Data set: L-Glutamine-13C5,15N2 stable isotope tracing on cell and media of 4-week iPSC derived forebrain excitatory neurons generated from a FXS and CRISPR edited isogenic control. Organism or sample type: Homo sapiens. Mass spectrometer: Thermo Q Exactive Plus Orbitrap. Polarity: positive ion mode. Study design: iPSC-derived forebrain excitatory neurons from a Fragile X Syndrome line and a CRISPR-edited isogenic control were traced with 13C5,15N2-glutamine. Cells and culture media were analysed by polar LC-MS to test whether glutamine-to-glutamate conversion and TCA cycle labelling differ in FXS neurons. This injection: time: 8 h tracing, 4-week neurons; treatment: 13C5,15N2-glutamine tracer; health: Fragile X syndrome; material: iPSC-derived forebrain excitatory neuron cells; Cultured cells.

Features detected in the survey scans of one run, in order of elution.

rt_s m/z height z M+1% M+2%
265 98.024 1.4e5 - - -
265 289.025 1.1e5 - - -
265 160.097 1.1e5 - - -
265 327.106 1.1e5 - - -
265 180.102 8.5e4 - - -
265 365.207 7.6e4 - - -
265 271.129 5.6e4 - - -
267 141.139 3.1e5 - - -
267 221.116 2.7e5 - - -
267 324.092 2.1e5 - - -
267 91.054 1.9e5 - - -
267 257.041 1.3e5 - - -
267 647.142 1.2e5 - - -
267 258.074 9.2e4 - - -
267 601.186 9.1e4 - - -
267 179.082 8.3e4 - - -
267 328.079 8.1e4 - - -
267 323.095 7.9e4 - - -
267 120.102 7.4e4 - - -
267 311.269 7.1e4 - - -
267 244.118 6.8e4 - - -
267 406.116 6.8e4 - - -
267 167.118 5.7e4 - - -
268 267.174 4.2e5 - - -
268 220.109 4.1e5 - - -
268 88.113 3.9e5 - - -
268 549.247 1.7e5 - - -
268 305.110 1.4e5 - - -
268 204.134 1.0e5 - - -
268 214.099 9.1e4 - - -
268 155.107 6.5e4 - - -
270 220.107 4.9e5 - - -
270 90.055 4.3e5 - - -
270 261.135 3.2e5 - - -
270 219.077 1.9e5 - - -
270 246.114 1.5e5 - - -
270 331.147 1.5e5 - - -
270 287.114 1.5e5 - - -
270 220.104 1.5e5 - - -
270 555.235 1.4e5 - - -
270 369.149 1.3e5 - - -
270 312.105 1.2e5 - - -
270 398.174 9.9e4 - - -
270 185.100 9.6e4 - - -
270 175.087 7.7e4 - - -
270 429.278 6.6e4 - - -
271 114.066 1.0e6 - - -
271 264.123 3.2e5 - - -
271 585.259 2.9e5 1 35 -
271 227.085 2.9e5 - - -
271 432.112 1.9e5 - - -
271 144.138 1.4e5 - - -
271 169.134 1.0e5 - - -
271 119.090 5.8e4 - - -
271 113.060 5.8e4 - - -
273 539.227 2.3e5 - - -
273 282.133 1.6e5 - - -
273 157.134 1.5e5 - - -
273 267.077 1.3e5 - - -
273 82.034 1.2e5 - - -
273 173.092 1.2e5 - - -
273 134.118 9.5e4 - - -
273 109.040 9.1e4 - - -
273 146.154 8.2e4 - - -
273 130.065 7.7e4 - - -
273 187.144 7.0e4 - - -
273 265.175 5.6e4 - - -
274 137.046 1.1e5 - - -
274 186.076 1.0e5 - - -
274 247.091 8.7e4 - - -
274 201.160 6.8e4 - - -
275 146.118 7.5e5 - - -
275 246.099 2.2e5 - - -
275 168.138 1.4e5 - - -
275 161.046 1.3e5 - - -
275 226.108 9.2e4 - - -
275 115.070 7.3e4 - - -
275 724.211 6.8e4 - - -
275 142.098 6.5e4 - - -
275 234.149 5.0e4 - - -
277 366.095 4.0e5 1 25 -
277 192.052 1.8e5 - - -
277 625.160 1.0e5 - - -
277 309.227 6.2e4 - - -
278 727.206 1.4e5 - - -
278 88.278 1.4e5 - - -
278 328.296 1.1e5 - - -
278 286.958 5.9e4 - - -
278 85.071 5.9e4 - - -
280 121.084 1.0e6 - - -
280 353.093 3.6e5 - - -
280 353.098 2.9e5 - - -
280 311.123 2.5e5 - - -
280 428.275 1.9e5 - - -
280 105.050 1.4e5 - - -
280 195.088 1.2e5 - - -
280 232.118 5.7e4 - - -
281 90.092 9.0e5 - - -
281 244.097 5.4e5 1 15 -
281 258.170 5.4e5 - - -
281 353.139 4.1e5 - - -
281 397.080 3.1e5 - - -
281 174.058 2.1e5 - - -
281 140.126 1.0e5 - - -
281 413.054 8.1e4 - - -
283 73.077 8.5e5 - - -
283 391.072 7.5e5 1 20 -
284 104.071 9.0e5 - - -
284 182.081 5.8e5 - - -
284 331.109 4.6e5 - - -
284 114.037 3.7e5 - - -
284 182.165 2.2e5 - - -
284 274.107 2.0e5 - - -
284 210.050 1.7e5 - - -
284 370.153 1.5e5 - - -
284 100.040 1.3e5 - - -
284 115.095 1.1e5 - - -
284 146.060 8.7e4 - - -
285 209.095 8.3e5 - - -
285 488.186 6.6e5 - - -
285 307.111 3.4e5 - - -
285 263.121 2.8e5 - - -
285 325.121 2.4e5 - - -
285 128.053 2.3e5 - - -
285 192.065 1.5e5 - - -
285 219.142 1.5e5 - - -
287 86.097 6.3e5 - - -
287 332.111 2.8e5 - - -
287 238.071 2.8e5 - - -
287 129.139 1.5e5 - - -
288 505.242 8.5e5 1 22 -
288 515.263 5.8e5 - - -
288 102.047 4.8e5 - - -
288 176.092 3.4e5 - - -
288 146.980 2.9e5 - - -
288 84.045 2.0e5 - - -
288 75.057 1.9e5 - - -
288 213.094 1.6e5 - - -
290 387.194 8.4e5 - - -
290 262.108 8.0e5 - - -
290 98.097 3.9e5 - - -
290 162.091 2.6e5 - - -
290 208.097 2.6e5 - - -
291 148.076 6.7e5 - - -
291 174.113 5.0e5 - - -
291 77.039 4.9e5 - - -
291 119.073 4.2e5 - - -
291 121.065 4.1e5 - - -
291 105.070 3.9e5 - - -
291 93.070 3.4e5 - - -
291 80.050 3.4e5 - - -
291 212.090 3.0e5 - - -
291 158.081 2.8e5 - - -
292 161.108 7.3e5 - - -
292 192.102 4.9e5 - - -
294 564.179 2.2e5 - - -
294 595.287 2.2e5 - - -
295 398.128 5.8e5 - - -
295 166.103 5.0e5 - - -
295 166.064 3.4e5 - - -
295 73.234 2.7e5 - - -
297 320.151 6.7e5 - - -
297 166.108 3.8e5 - - -
297 302.124 3.4e5 - - -
297 120.094 3.2e5 - - -
297 128.107 2.6e5 - - -
298 988.164 6.9e5 - - -
298 73.538 6.5e5 - - -
298 98.983 5.1e5 - - -
298 212.128 3.5e5 - - -
298 131.163 2.8e5 - - -
298 77.833 2.3e5 - - -
298 312.047 2.2e5 - - -
298 73.028 1.5e5 - - -
300 74.061 8.1e5 - - -
300 82.514 7.5e5 - - -
300 73.234 4.7e5 - - -
300 194.118 4.2e5 - - -
300 70.066 3.5e5 - - -
300 319.154 2.5e5 - - -
300 110.060 2.2e5 - - -
300 279.159 1.9e5 - - -
301 202.108 2.3e5 - - -
301 116.107 2.1e5 - - -
301 214.064 2.0e5 - - -
302 139.098 7.8e5 - - -
302 214.144 7.5e5 - - -
302 330.021 6.5e5 - - -
302 294.122 6.2e5 - - -
302 330.103 5.5e5 - - -
302 98.984 4.1e5 - - -
302 253.122 3.3e5 - - -
302 330.010 3.3e5 - - -
302 329.999 3.3e5 - - -
302 77.833 2.9e5 - - -
302 91.030 2.5e5 - - -
302 142.123 2.5e5 - - -
302 251.185 1.6e5 - - -
304 280.139 9.1e5 - - -
304 330.092 4.7e5 - - -
